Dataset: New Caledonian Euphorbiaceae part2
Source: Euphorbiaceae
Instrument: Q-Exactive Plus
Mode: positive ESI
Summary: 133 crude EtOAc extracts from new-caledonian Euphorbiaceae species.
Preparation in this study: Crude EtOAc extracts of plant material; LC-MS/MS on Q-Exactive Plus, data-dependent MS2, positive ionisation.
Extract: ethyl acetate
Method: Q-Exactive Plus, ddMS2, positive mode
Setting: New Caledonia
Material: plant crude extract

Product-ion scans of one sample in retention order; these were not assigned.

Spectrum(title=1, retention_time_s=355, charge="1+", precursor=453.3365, moz=np.array([81.070,93.070,95.086,107.086,109.102,119.086,121.102,133.101,135.117,147.117,159.117,173.133,177.164,187.148]), intensity=np.array([56.30,37.08,98.10,80.37,100.00,46.07,90.04,56.30,44.21,37.79,39.40,38.57,44.73,40.09]))

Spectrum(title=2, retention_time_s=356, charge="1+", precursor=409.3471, moz=np.array([64.062,69.070,81.070,95.086,107.086,109.101,121.101,123.117,135.117,137.132,161.132,201.164,205.159,219.174]), intensity=np.array([33.81,43.31,80.03,100.00,44.87,50.39,46.04,42.19,39.99,64.70,35.08,42.68,42.55,33.81]))

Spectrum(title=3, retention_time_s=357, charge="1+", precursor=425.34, moz=np.array([81.071,95.086,107.086,109.102,119.086,121.102,133.102,135.117,137.133,145.101,147.117,149.133,159.117,161.133]), intensity=np.array([75.20,100.00,55.13,60.50,39.89,55.52,46.78,47.44,38.77,37.62,38.31,39.09,44.87,40.36]))

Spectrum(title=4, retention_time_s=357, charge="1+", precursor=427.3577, moz=np.array([64.026,69.071,81.070,95.086,107.086,109.102,119.086,121.101,123.117,133.101,135.117,137.133,147.117,149.133]), intensity=np.array([24.84,26.25,79.83,100.00,22.69,42.72,17.00,26.15,30.37,19.20,24.18,86.82,19.04,20.13]))

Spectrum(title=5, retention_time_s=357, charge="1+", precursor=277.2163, moz=np.array([67.055,69.071,79.055,81.034,81.071,91.055,93.071,95.050,95.086,105.070,107.086,133.102,151.112,277.217]), intensity=np.array([86.28,91.55,70.65,79.79,86.47,37.79,100.00,76.95,47.31,46.41,69.24,40.55,43.87,59.42]))

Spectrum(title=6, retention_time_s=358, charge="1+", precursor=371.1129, moz=np.array([79.055,107.050,124.052,152.047,161.060,167.070,217.050,218.053,247.076,268.263,279.066,293.080,299.092,321.077]), intensity=np.array([11.80,74.46,9.86,4.23,11.50,80.62,100.00,4.19,4.32,4.99,5.20,8.54,21.61,4.10]))

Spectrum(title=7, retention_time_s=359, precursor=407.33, moz=np.array([81.070,95.086,107.086,109.102,119.086,121.101,133.101,135.117,145.101,147.117,161.133,187.148,201.164,407.330]), intensity=np.array([57.86,100.00,79.59,81.01,56.30,97.27,65.77,57.76,86.38,62.30,65.87,77.64,90.92,62.45]))

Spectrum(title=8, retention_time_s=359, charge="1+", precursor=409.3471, moz=np.array([64.066,81.070,95.086,107.086,109.102,119.086,121.101,123.117,135.117,137.133,145.102,161.133,175.148,201.164]), intensity=np.array([27.51,70.46,100.00,33.42,42.19,27.78,37.30,32.40,31.15,63.57,26.95,25.90,25.22,30.08]))

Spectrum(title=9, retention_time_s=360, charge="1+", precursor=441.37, moz=np.array([81.070,95.086,107.086,109.101,119.086,121.101,123.117,133.101,135.117,137.133,147.117,149.133,159.117,161.133]), intensity=np.array([63.87,100.00,48.73,54.74,32.40,56.69,36.16,32.69,53.61,59.13,36.08,31.03,36.72,35.45]))

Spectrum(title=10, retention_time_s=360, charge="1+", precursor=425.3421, moz=np.array([85.065,95.086,107.086,109.102,119.086,121.101,133.101,135.117,145.101,147.117,159.117,161.133,187.148,201.164]), intensity=np.array([58.94,99.76,74.51,98.34,49.80,83.25,100.00,63.09,54.20,64.70,53.22,71.29,60.06,58.40]))

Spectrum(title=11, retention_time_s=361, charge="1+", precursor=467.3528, moz=np.array([81.071,93.070,95.086,107.086,109.102,119.086,121.102,133.101,135.117,147.117,159.117,161.133,175.148,191.180]), intensity=np.array([67.38,42.85,84.52,70.07,54.15,49.80,100.00,57.76,61.87,46.51,43.70,41.16,44.17,64.31]))

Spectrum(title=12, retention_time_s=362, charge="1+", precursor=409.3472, moz=np.array([81.071,95.086,107.086,109.102,119.086,121.102,123.117,133.102,135.117,137.133,145.101,147.117,189.164,201.164]), intensity=np.array([76.76,100.00,44.09,57.67,32.32,47.56,36.43,36.01,45.34,60.50,36.84,35.33,34.23,33.47]))

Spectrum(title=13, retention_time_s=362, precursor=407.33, moz=np.array([81.071,95.086,107.086,109.102,119.086,121.102,133.102,135.117,147.117,149.133,159.117,161.133,173.133,175.148]), intensity=np.array([58.06,100.00,79.39,64.50,56.88,65.23,71.78,70.80,52.00,47.07,54.35,49.49,46.95,46.66]))

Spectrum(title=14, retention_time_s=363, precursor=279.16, moz=np.array([57.071,67.055,69.071,79.055,81.071,93.071,94.074,95.086,107.086,109.102,121.102,138.063,149.024,150.027]), intensity=np.array([24.72,9.29,5.93,5.65,15.58,12.29,5.37,12.20,8.06,7.37,4.19,4.26,100.00,5.82]))

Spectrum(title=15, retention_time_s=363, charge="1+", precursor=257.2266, moz=np.array([81.070,95.086,105.070,107.086,109.102,121.101,135.117,147.117,149.132,161.132,175.148,187.148,201.164,257.226]), intensity=np.array([22.71,38.48,12.34,16.99,39.09,13.35,30.62,26.32,27.08,35.01,32.89,19.96,40.48,100.00]))

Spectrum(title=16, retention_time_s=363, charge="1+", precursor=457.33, moz=np.array([95.086,107.086,109.102,119.086,121.101,133.101,147.117,159.117,173.133,187.148,189.164,421.310,439.320,457.331]), intensity=np.array([70.51,60.50,72.02,56.84,49.32,50.44,47.80,62.01,44.95,67.29,43.68,63.18,100.00,93.95]))

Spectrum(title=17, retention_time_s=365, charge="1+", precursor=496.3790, moz=np.array([67.055,81.070,95.086,105.070,107.086,109.101,119.086,121.102,147.117,159.117,161.133,173.133,175.148,189.164]), intensity=np.array([16.84,34.79,57.79,20.27,38.28,100.00,35.52,51.10,35.02,45.01,31.34,32.79,38.75,19.19]))

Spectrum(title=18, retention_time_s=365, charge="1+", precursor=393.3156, moz=np.array([81.070,95.086,107.086,109.102,119.086,121.101,133.101,135.117,145.101,147.117,159.117,161.132,173.133,187.148]), intensity=np.array([61.38,91.46,47.95,73.49,59.81,56.20,79.69,43.70,62.50,61.96,100.00,55.76,63.23,80.71]))

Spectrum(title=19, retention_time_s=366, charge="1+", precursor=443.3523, moz=np.array([81.070,95.050,95.086,107.086,109.102,119.086,121.101,133.101,135.117,137.132,147.117,161.133,177.164,189.164]), intensity=np.array([71.04,74.41,100.00,57.76,67.87,40.01,74.27,44.02,58.15,38.26,41.63,38.23,53.37,51.76]))

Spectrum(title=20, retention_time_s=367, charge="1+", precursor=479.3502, moz=np.array([64.104,95.086,367.264,479.351]), intensity=np.array([3.80,0.62,1.48,100.00]))

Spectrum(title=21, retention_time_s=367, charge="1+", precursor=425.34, moz=np.array([81.071,95.086,107.086,109.102,119.086,121.102,123.117,133.101,135.117,137.133,147.117,149.133,161.133,201.164]), intensity=np.array([52.05,100.00,65.48,68.31,42.48,68.26,31.23,50.15,54.25,31.23,47.17,34.11,47.56,30.40]))

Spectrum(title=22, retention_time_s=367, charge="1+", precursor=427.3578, moz=np.array([81.071,95.086,107.086,109.102,119.086,121.102,133.101,135.117,137.133,147.117,161.133,189.164,191.180,201.164]), intensity=np.array([75.78,100.00,54.15,64.06,36.45,50.29,37.35,53.03,46.53,39.65,46.34,36.38,45.43,45.68]))

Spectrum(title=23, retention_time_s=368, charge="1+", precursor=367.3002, moz=np.array([81.071,93.070,95.086,105.070,107.086,109.102,119.086,121.102,133.102,135.117,145.101,147.117,149.133,161.133]), intensity=np.array([16.04,18.99,20.00,22.73,21.61,20.03,23.71,23.27,25.93,24.28,15.97,100.00,20.78,46.26]))

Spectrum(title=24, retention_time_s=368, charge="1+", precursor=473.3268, moz=np.array([95.086,109.102,119.086,121.101,133.102,135.117,161.133,189.164,207.175,233.154,413.306,427.321,428.325,455.315]), intensity=np.array([24.58,17.94,18.41,23.33,17.64,24.88,16.78,26.68,31.59,32.84,46.68,100.00,16.69,36.45]))

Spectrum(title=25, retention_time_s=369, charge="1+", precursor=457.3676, moz=np.array([63.998,95.050,95.086,107.086,109.102,111.081,121.101,133.101,135.117,159.117,191.179,399.326,439.367,457.368]), intensity=np.array([20.10,81.45,19.08,11.94,14.36,100.00,15.62,14.69,14.51,14.36,15.20,23.32,12.29,40.41]))

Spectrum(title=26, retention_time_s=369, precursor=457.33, moz=np.array([95.050,95.086,107.086,109.102,111.081,121.101,133.101,135.117,159.117,189.164,191.180,399.326,415.358,439.359]), intensity=np.array([100.00,18.79,12.05,12.76,84.81,14.82,12.60,14.09,10.86,11.80,13.06,18.32,10.72,10.88]))

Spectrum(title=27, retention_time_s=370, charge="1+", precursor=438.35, moz=np.array([81.071,95.050,95.086,107.086,109.102,119.086,121.102,133.102,135.081,135.117,145.101,147.117,159.117,161.133]), intensity=np.array([46.83,100.00,77.83,59.18,47.63,48.14,97.56,46.07,91.21,48.85,41.48,39.99,52.69,44.80]))

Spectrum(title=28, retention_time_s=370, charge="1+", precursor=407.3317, moz=np.array([81.071,95.086,107.086,109.102,119.086,121.102,133.101,135.081,135.117,145.101,177.164,187.148,189.164,201.164]), intensity=np.array([41.85,53.08,53.91,35.57,35.72,68.60,33.15,37.04,31.81,29.57,100.00,38.82,36.33,49.34]))

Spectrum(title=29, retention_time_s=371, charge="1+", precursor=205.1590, moz=np.array([59.050,99.081,105.070,107.086,119.086,121.102,123.117,145.102,147.117,149.133,161.133,163.148,187.148,205.159]), intensity=np.array([26.29,26.15,26.07,33.28,39.36,29.79,46.66,60.06,61.96,35.13,63.82,45.65,68.95,100.00]))

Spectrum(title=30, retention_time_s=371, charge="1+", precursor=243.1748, moz=np.array([79.055,93.070,95.086,107.086,119.086,121.102,135.081,145.101,159.117,173.133,187.149,215.179,225.164,243.175]), intensity=np.array([14.23,52.15,16.21,39.21,16.41,100.00,74.51,20.26,20.72,15.81,15.26,23.00,16.30,32.54]))

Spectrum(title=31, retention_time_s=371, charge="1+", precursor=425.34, moz=np.array([81.071,95.086,107.086,109.102,119.086,121.102,123.117,133.101,135.117,147.117,149.133,159.117,161.133,189.164]), intensity=np.array([64.36,100.00,71.73,79.30,44.56,74.76,38.65,52.00,60.74,49.15,41.04,43.14,49.27,48.46]))

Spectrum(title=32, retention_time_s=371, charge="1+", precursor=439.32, moz=np.array([81.070,93.070,95.050,95.086,107.086,109.102,119.086,121.102,133.101,135.081,135.117,145.101,159.117,161.133]), intensity=np.array([67.14,34.94,100.00,92.48,64.45,54.69,43.55,78.37,45.83,68.60,50.05,38.26,35.21,35.01]))

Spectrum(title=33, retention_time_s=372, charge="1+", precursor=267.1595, moz=np.array([57.071,64.006,161.133,171.117,175.112,189.128,194.009,202.099,207.138,217.122,221.153,249.149,250.152,267.158]), intensity=np.array([11.46,11.13,10.88,45.34,20.28,77.15,19.91,18.88,30.93,92.97,14.01,100.00,9.76,21.18]))

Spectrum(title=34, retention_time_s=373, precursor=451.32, moz=np.array([81.070,93.070,95.086,107.086,109.065,109.102,119.086,121.102,133.101,135.117,147.117,159.117,189.164,203.180]), intensity=np.array([42.29,34.01,100.00,99.22,70.85,66.70,42.82,81.45,44.26,38.13,37.92,29.13,42.02,41.06]))

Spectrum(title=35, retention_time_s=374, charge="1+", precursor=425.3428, moz=np.array([81.071,95.086,107.086,109.102,119.086,121.101,133.101,135.117,147.117,149.133,159.117,161.133,175.148,189.164]), intensity=np.array([71.97,100.00,68.80,70.61,57.42,65.09,56.69,67.14,63.09,47.39,43.55,53.86,44.70,45.56]))

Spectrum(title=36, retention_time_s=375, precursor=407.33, moz=np.array([81.071,95.086,107.086,109.102,119.086,121.101,133.101,135.117,145.101,147.117,159.117,173.133,187.148,201.164]), intensity=np.array([59.42,100.00,72.36,62.01,58.11,74.27,62.89,52.15,62.74,53.32,53.71,72.95,92.53,79.69]))

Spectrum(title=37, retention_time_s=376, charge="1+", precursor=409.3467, moz=np.array([69.071,81.070,95.086,107.086,109.101,121.101,123.117,135.117,137.133,145.101,161.132,191.180,201.164,205.159]), intensity=np.array([41.55,91.21,100.00,45.14,60.06,46.51,38.45,43.77,63.62,36.74,40.01,40.43,40.48,33.84]))

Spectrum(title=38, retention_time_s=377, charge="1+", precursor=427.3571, moz=np.array([69.070,81.070,95.086,107.086,109.101,121.101,123.117,133.101,135.117,137.132,147.117,149.132,159.117,161.132]), intensity=np.array([32.57,80.08,100.00,33.98,49.15,38.16,33.94,26.05,35.33,84.77,21.13,24.96,18.82,20.35]))

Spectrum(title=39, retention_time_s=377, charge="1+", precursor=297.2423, moz=np.array([57.034,57.071,67.055,69.070,71.086,81.070,83.086,93.070,95.086,107.086,109.101,121.101,169.159,183.138]), intensity=np.array([9.26,29.57,16.31,14.09,23.19,29.64,10.10,9.36,33.96,7.71,19.01,16.72,20.34,100.00]))

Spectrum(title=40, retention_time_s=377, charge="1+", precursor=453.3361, moz=np.array([81.070,93.070,95.086,105.070,107.086,111.081,119.086,121.102,133.101,135.117,159.117,173.132,175.148,187.148]), intensity=np.array([89.55,34.89,57.13,37.72,70.31,100.00,41.75,62.35,66.06,44.63,51.76,35.94,49.32,37.72]))

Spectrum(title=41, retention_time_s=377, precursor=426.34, moz=np.array([81.070,95.086,107.086,109.102,119.086,121.102,123.117,135.117,137.133,147.117,161.133,175.148,205.159,426.345]), intensity=np.array([61.38,100.00,41.41,54.15,42.99,51.95,32.57,52.44,39.75,33.76,33.01,34.99,60.50,32.47]))

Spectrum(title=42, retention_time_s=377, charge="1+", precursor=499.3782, moz=np.array([81.070,95.086,107.086,109.102,119.086,121.102,123.117,135.117,137.133,147.117,149.133,185.133,187.148,499.379]), intensity=np.array([68.80,100.00,20.76,42.36,14.67,18.21,41.16,16.88,92.48,28.42,15.99,23.67,25.83,17.99]))

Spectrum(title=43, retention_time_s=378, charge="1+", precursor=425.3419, moz=np.array([81.070,95.086,107.086,109.102,119.086,121.101,123.117,133.101,135.117,147.117,161.132,175.148,205.159,425.341]), intensity=np.array([50.73,88.57,52.34,73.14,48.83,71.44,36.13,41.48,51.90,44.63,50.00,37.52,95.26,100.00]))

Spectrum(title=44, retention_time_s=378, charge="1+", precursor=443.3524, moz=np.array([69.070,81.070,95.086,107.086,109.101,119.086,121.101,133.101,135.117,137.133,147.117,149.132,161.133,177.164]), intensity=np.array([29.10,64.60,100.00,58.84,82.57,29.86,75.93,43.77,49.32,45.56,37.94,43.12,32.13,57.23]))

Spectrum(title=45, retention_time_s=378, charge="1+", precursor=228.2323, moz=np.array([57.071,69.070,71.086,74.061,83.086,85.102,88.076,95.086,97.102,102.092,116.107,130.123,144.138,228.232]), intensity=np.array([8.54,1.75,4.25,4.29,1.05,1.97,21.31,1.31,0.94,12.27,3.93,1.39,0.94,100.00]))

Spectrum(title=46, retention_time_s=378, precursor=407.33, moz=np.array([69.071,81.070,95.086,107.086,109.101,119.086,121.101,133.101,135.117,145.101,159.117,173.132,187.148,201.164]), intensity=np.array([51.71,67.43,100.00,63.92,69.82,48.54,73.19,59.08,53.17,43.99,48.39,44.73,55.66,52.25]))

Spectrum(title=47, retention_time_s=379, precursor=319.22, moz=np.array([57.071,95.086,109.102,121.101,135.117,182.995,192.980,210.990,211.993,224.968,229.000,234.005,319.222]), intensity=np.array([3.10,3.27,3.23,3.17,3.54,9.16,11.18,100.00,3.84,6.23,3.57,12.73,18.57]))

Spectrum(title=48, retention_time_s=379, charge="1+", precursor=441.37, moz=np.array([81.070,95.086,107.086,109.101,119.086,121.101,123.117,133.101,135.117,137.133,147.117,149.132,175.148,191.180]), intensity=np.array([67.72,100.00,43.99,61.96,32.96,52.83,34.50,31.42,54.15,56.69,39.77,32.62,34.69,36.87]))

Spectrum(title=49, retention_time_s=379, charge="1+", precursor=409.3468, moz=np.array([69.070,81.070,95.086,107.086,109.101,119.086,121.101,135.117,137.132,149.132,161.133,191.179,205.159,219.174]), intensity=np.array([50.20,76.27,100.00,58.15,54.05,35.86,58.40,55.32,50.63,36.60,37.94,39.23,73.24,61.91]))

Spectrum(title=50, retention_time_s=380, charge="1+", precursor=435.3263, moz=np.array([81.070,95.086,107.086,109.101,119.086,121.101,123.117,135.117,149.132,159.117,161.133,173.133,185.133,187.148]), intensity=np.array([75.73,100.00,97.71,79.74,64.11,89.65,53.61,64.16,55.66,53.96,54.39,53.32,49.68,52.20]))

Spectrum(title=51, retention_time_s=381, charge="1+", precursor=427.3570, moz=np.array([69.071,81.070,95.086,107.086,109.102,119.086,121.101,123.117,133.101,135.117,137.133,147.117,149.133,161.132]), intensity=np.array([42.43,75.93,100.00,39.82,49.68,26.88,44.31,36.21,30.91,40.16,79.83,24.50,27.39,24.54]))

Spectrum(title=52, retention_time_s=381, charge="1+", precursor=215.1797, moz=np.array([81.070,95.086,105.070,107.086,119.086,121.102,131.086,133.101,145.101,147.117,159.117,173.133,187.148,215.180]), intensity=np.array([7.05,7.02,9.58,11.05,9.97,10.08,9.93,8.56,25.73,6.30,50.39,21.03,6.53,100.00]))

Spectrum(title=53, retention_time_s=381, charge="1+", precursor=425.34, moz=np.array([69.071,81.070,93.070,95.086,105.070,107.086,109.101,119.086,121.101,133.101,135.117,147.117,159.117,189.164]), intensity=np.array([32.57,62.74,33.59,100.00,38.23,53.66,63.67,46.07,56.35,40.75,39.94,38.79,39.82,33.33]))

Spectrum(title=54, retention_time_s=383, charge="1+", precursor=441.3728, moz=np.array([69.071,81.071,93.070,95.086,107.086,109.102,119.086,121.102,123.117,133.101,135.117,137.133,145.101,149.133]), intensity=np.array([14.17,70.80,20.64,100.00,23.24,35.42,15.22,26.86,35.21,18.63,28.20,89.55,17.72,21.47]))

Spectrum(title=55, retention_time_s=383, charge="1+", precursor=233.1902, moz=np.array([81.070,95.086,105.070,107.086,109.101,119.086,121.101,131.085,133.101,145.101,159.117,173.132,215.179,233.190]), intensity=np.array([29.15,52.64,24.48,44.36,32.18,38.01,33.01,29.05,36.77,55.96,82.91,45.12,100.00,49.29]))

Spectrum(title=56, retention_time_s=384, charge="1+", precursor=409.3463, moz=np.array([81.070,95.086,107.086,109.101,119.086,121.101,135.117,137.133,145.101,159.117,187.148,189.164,201.164,409.347]), intensity=np.array([71.68,100.00,54.98,61.87,50.24,64.21,46.09,45.56,43.53,42.04,50.59,51.27,48.71,41.97]))

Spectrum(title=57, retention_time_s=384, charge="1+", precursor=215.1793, moz=np.array([64.069,81.070,95.086,105.070,107.086,119.086,121.101,131.086,133.101,145.101,159.117,173.133,187.148,215.179]), intensity=np.array([5.96,6.80,9.15,8.04,10.61,10.66,11.33,12.12,9.88,22.80,36.25,19.97,6.68,100.00]))

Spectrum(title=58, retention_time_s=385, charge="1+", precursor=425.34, moz=np.array([81.071,95.086,105.070,107.086,109.101,119.086,121.101,123.117,133.101,135.117,145.101,147.117,159.117,191.180]), intensity=np.array([65.72,100.00,37.70,58.06,68.46,41.38,57.03,36.13,47.63,65.14,36.50,39.58,41.02,48.19]))

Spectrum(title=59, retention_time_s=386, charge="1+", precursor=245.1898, moz=np.array([93.070,95.086,107.086,109.101,119.086,121.101,133.101,147.117,159.117,161.132,171.117,187.148,227.179,245.190]), intensity=np.array([32.42,57.71,70.07,39.92,39.60,100.00,52.93,51.07,59.67,43.75,35.50,28.76,78.61,95.51]))

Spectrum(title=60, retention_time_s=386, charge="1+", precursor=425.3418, moz=np.array([81.070,95.086,107.086,109.102,119.086,121.101,133.101,135.081,135.117,161.133,175.148,191.180,203.143,425.341]), intensity=np.array([59.81,97.41,74.51,74.71,62.60,78.96,63.82,92.68,100.00,48.93,53.08,57.76,54.00,50.24]))

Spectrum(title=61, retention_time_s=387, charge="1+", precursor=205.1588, moz=np.array([93.070,95.086,105.070,107.086,119.086,121.101,145.101,147.117,149.096,161.132,163.112,163.148,187.148,205.159]), intensity=np.array([9.39,10.28,8.73,32.57,15.50,23.28,17.41,7.14,13.77,10.75,100.00,9.34,23.29,26.76]))

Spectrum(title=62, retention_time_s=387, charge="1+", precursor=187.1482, moz=np.array([81.070,91.055,93.070,95.086,105.070,107.086,117.070,119.086,131.086,133.102,145.101,159.117,172.125,187.148]), intensity=np.array([4.93,3.39,14.28,4.10,4.99,8.63,9.56,10.17,20.74,4.59,55.66,15.65,5.65,100.00]))

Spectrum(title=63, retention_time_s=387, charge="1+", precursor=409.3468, moz=np.array([81.070,95.086,107.086,109.102,119.086,121.101,133.101,135.117,147.117,163.148,175.148,177.164,189.164,203.179]), intensity=np.array([55.57,100.00,72.56,63.62,49.41,92.38,50.73,65.48,47.56,47.58,57.23,91.11,67.14,64.60]))

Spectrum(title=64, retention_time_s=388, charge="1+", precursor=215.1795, moz=np.array([81.070,93.070,95.086,105.070,107.086,119.086,121.102,131.086,133.101,145.101,159.117,173.133,187.148,215.179]), intensity=np.array([11.45,8.38,10.97,10.08,12.90,13.29,11.32,16.61,11.24,27.73,44.43,23.01,8.62,100.00]))

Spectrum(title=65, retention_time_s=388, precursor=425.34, moz=np.array([81.070,93.070,95.086,107.086,109.102,119.086,121.101,123.117,133.101,135.117,147.117,159.117,161.133,175.148]), intensity=np.array([63.38,32.47,100.00,56.10,68.90,48.29,63.28,34.38,44.87,57.71,38.99,33.91,46.26,36.52]))

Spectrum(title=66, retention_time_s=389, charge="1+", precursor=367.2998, moz=np.array([81.071,93.070,95.086,105.070,107.086,109.102,119.086,121.101,133.101,135.117,145.101,147.117,149.133,161.133]), intensity=np.array([21.52,21.03,26.22,23.79,24.58,19.64,25.49,23.30,26.25,26.61,19.73,100.00,19.38,49.05]))

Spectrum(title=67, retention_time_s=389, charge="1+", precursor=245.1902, moz=np.array([93.070,95.086,107.086,109.102,119.086,121.102,133.101,147.117,157.101,159.117,161.133,171.117,227.180,245.190]), intensity=np.array([32.54,58.25,65.28,41.58,41.26,100.00,60.40,53.22,30.91,58.74,42.19,30.00,74.17,97.31]))

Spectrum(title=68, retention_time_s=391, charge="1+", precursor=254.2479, moz=np.array([55.055,57.071,69.071,71.086,81.070,83.086,95.086,97.065,97.102,100.076,111.081,114.092,121.101,135.117]), intensity=np.array([26.90,49.17,84.42,33.62,37.33,100.00,35.84,25.49,75.68,29.05,25.15,29.74,30.35,30.86]))

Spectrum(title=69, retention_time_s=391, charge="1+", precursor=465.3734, moz=np.array([81.070,95.086,105.070,107.086,109.102,119.086,121.101,133.101,145.101,159.117,173.133,189.164,201.164,215.180]), intensity=np.array([54.88,86.04,60.16,68.51,48.14,57.96,68.46,58.01,87.26,100.00,52.10,59.52,53.12,64.89]))

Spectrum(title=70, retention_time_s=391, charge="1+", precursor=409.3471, moz=np.array([81.070,95.086,107.086,109.102,119.086,121.101,133.101,135.117,145.101,147.117,161.133,187.148,189.164,201.164]), intensity=np.array([70.17,100.00,56.20,62.94,48.44,64.16,45.00,54.05,42.02,39.50,42.70,52.34,39.77,51.61]))

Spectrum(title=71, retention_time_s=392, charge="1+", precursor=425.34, moz=np.array([81.071,95.086,109.102,121.102,123.117,135.117,159.117,161.133,173.133,191.180,203.143,217.159,407.331,425.342]), intensity=np.array([14.51,24.72,15.97,14.14,14.43,19.54,11.86,12.81,11.46,12.47,100.00,11.79,13.65,23.97]))

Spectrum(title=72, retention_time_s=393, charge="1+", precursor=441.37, moz=np.array([81.070,95.086,107.086,109.102,119.086,121.101,123.117,133.101,135.117,137.133,149.133,159.117,161.132,173.133]), intensity=np.array([63.87,100.00,51.03,58.30,38.28,62.84,46.66,46.00,46.70,39.16,40.82,37.43,35.08,35.99]))

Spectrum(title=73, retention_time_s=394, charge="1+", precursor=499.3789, moz=np.array([81.071,95.086,107.086,109.102,119.086,121.102,133.101,135.117,145.101,147.117,161.133,175.149,187.148,201.164]), intensity=np.array([61.91,100.00,53.32,65.67,39.28,71.68,42.33,50.29,36.50,41.89,33.45,34.52,34.08,34.74]))

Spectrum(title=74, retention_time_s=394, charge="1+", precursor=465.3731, moz=np.array([81.070,95.086,105.070,107.086,119.086,121.101,133.101,135.117,145.101,159.117,173.132,189.163,201.164,215.179]), intensity=np.array([57.08,85.60,49.37,61.96,57.13,65.43,50.68,50.54,77.88,100.00,47.92,55.03,67.97,67.33]))

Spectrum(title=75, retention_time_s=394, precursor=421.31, moz=np.array([81.070,95.086,107.086,109.101,119.086,121.101,133.101,135.080,135.117,145.101,159.117,187.148,199.148,201.164]), intensity=np.array([45.70,58.98,53.08,44.92,44.92,53.76,58.59,100.00,40.62,39.31,53.08,40.09,45.83,43.24]))

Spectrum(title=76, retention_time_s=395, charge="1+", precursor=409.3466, moz=np.array([81.070,95.086,107.086,109.102,119.086,121.101,133.101,135.117,137.133,145.101,147.117,149.132,189.164,201.164]), intensity=np.array([73.97,100.00,55.18,63.18,44.85,65.23,42.87,53.81,60.40,37.79,39.33,36.77,39.09,36.47]))

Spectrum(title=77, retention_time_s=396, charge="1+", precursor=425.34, moz=np.array([63.975,81.070,95.086,107.086,109.101,119.086,121.101,123.117,133.101,135.117,137.132,147.117,203.143,425.342]), intensity=np.array([23.75,40.38,70.51,31.27,40.94,23.50,33.11,28.56,26.29,49.39,24.39,28.96,100.00,26.61]))

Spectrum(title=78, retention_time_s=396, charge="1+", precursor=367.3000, moz=np.array([81.070,91.055,93.070,95.086,105.070,107.086,109.102,121.101,133.101,135.117,145.101,147.117,149.133,161.132]), intensity=np.array([41.26,40.31,38.18,58.64,44.04,35.86,42.04,45.46,42.72,42.11,32.86,100.00,33.47,50.15]))

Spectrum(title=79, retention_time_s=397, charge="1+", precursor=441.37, moz=np.array([81.070,95.086,107.086,109.102,119.086,121.101,123.117,133.101,135.117,137.133,147.117,149.133,159.117,161.132]), intensity=np.array([67.04,100.00,47.75,65.38,32.47,55.57,35.18,35.57,49.32,52.10,31.93,31.62,28.88,29.79]))

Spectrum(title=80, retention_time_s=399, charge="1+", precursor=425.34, moz=np.array([81.070,95.086,107.086,109.101,119.086,121.101,123.117,133.101,135.080,135.117,147.116,159.117,191.180,425.340]), intensity=np.array([38.40,74.27,39.11,44.87,29.08,39.77,27.54,34.25,73.00,45.90,26.73,25.81,39.21,100.00]))

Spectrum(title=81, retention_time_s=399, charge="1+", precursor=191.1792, moz=np.array([55.055,69.070,81.070,83.086,93.070,95.086,97.101,107.086,109.101,121.101,123.117,135.117,149.132,191.179]), intensity=np.array([8.34,34.99,14.64,20.97,25.63,88.53,11.90,53.12,48.66,98.83,7.57,77.54,21.58,100.00]))

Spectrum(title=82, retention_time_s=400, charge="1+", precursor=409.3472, moz=np.array([69.071,81.070,95.086,107.086,109.102,119.086,121.101,123.117,133.101,135.117,137.133,147.117,187.148,189.164]), intensity=np.array([33.01,76.27,100.00,42.80,48.95,32.76,50.39,37.18,37.65,36.79,68.75,34.96,46.48,44.78]))

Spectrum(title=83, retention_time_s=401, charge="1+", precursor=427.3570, moz=np.array([81.070,95.086,97.065,107.086,109.102,121.101,123.117,135.081,135.117,149.133,161.133,163.148,189.164,191.180]), intensity=np.array([63.13,100.00,42.21,56.15,72.75,59.33,40.84,46.97,63.96,44.60,39.99,34.81,36.62,40.67]))

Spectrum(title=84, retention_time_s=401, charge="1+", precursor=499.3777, moz=np.array([63.984,81.070,95.086,107.086,109.102,119.086,121.101,133.101,135.116,145.101,147.117,159.116,175.148,201.164]), intensity=np.array([83.74,67.92,100.00,88.96,73.10,75.10,97.61,58.94,61.13,66.85,54.39,71.00,59.23,72.51]))

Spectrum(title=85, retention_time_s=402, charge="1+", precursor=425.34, moz=np.array([81.070,95.086,107.086,109.101,119.086,121.101,123.117,133.101,135.080,135.117,137.132,147.117,191.180,425.341]), intensity=np.array([63.13,100.00,44.95,52.49,38.89,55.52,38.35,37.40,41.14,48.46,45.92,42.07,30.42,47.92]))

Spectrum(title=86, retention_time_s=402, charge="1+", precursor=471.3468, moz=np.array([95.086,107.086,109.101,119.086,133.101,147.117,159.117,165.127,173.132,187.148,233.154,421.310,439.320,471.348]), intensity=np.array([45.90,36.72,34.03,46.41,32.74,32.13,51.66,38.53,43.02,76.66,41.75,64.75,100.00,43.07]))

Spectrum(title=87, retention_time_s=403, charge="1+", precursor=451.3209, moz=np.array([63.999,95.086,105.070,107.086,109.102,119.086,121.101,133.102,135.117,145.101,147.117,159.117,185.133,187.148]), intensity=np.array([70.61,100.00,59.08,78.86,81.40,83.20,72.41,84.28,64.06,74.32,68.85,85.45,61.28,67.87]))

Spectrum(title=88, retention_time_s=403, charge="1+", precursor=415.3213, moz=np.array([81.071,95.086,107.086,109.102,121.101,133.101,135.117,147.117,149.133,159.117,173.133,177.128,191.143,205.159]), intensity=np.array([46.00,98.44,51.22,66.11,69.04,46.97,68.70,63.72,57.28,59.28,75.98,56.40,100.00,47.00]))

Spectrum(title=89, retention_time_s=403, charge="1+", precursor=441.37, moz=np.array([81.070,95.086,107.086,109.102,119.086,121.102,123.117,133.102,135.117,137.133,147.117,149.133,159.117,161.133]), intensity=np.array([65.72,100.00,52.25,71.63,38.33,75.10,35.23,38.01,46.58,53.22,33.64,36.96,33.86,40.45]))

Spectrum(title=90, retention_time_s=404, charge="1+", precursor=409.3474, moz=np.array([81.070,95.086,107.086,109.102,119.086,121.101,123.117,133.101,135.117,137.133,145.101,147.117,149.132,187.148]), intensity=np.array([70.02,100.00,45.24,51.46,38.50,42.77,37.08,38.38,37.82,55.76,32.79,33.37,34.55,39.55]))

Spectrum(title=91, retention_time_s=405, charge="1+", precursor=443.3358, moz=np.array([64.017,69.070,81.070,83.086,95.086,97.102,107.086,109.101,121.101,135.117,139.112,149.133,205.194,443.336]), intensity=np.array([54.54,38.60,69.34,40.99,100.00,45.61,33.59,63.57,62.74,60.89,47.34,41.58,32.64,95.26]))
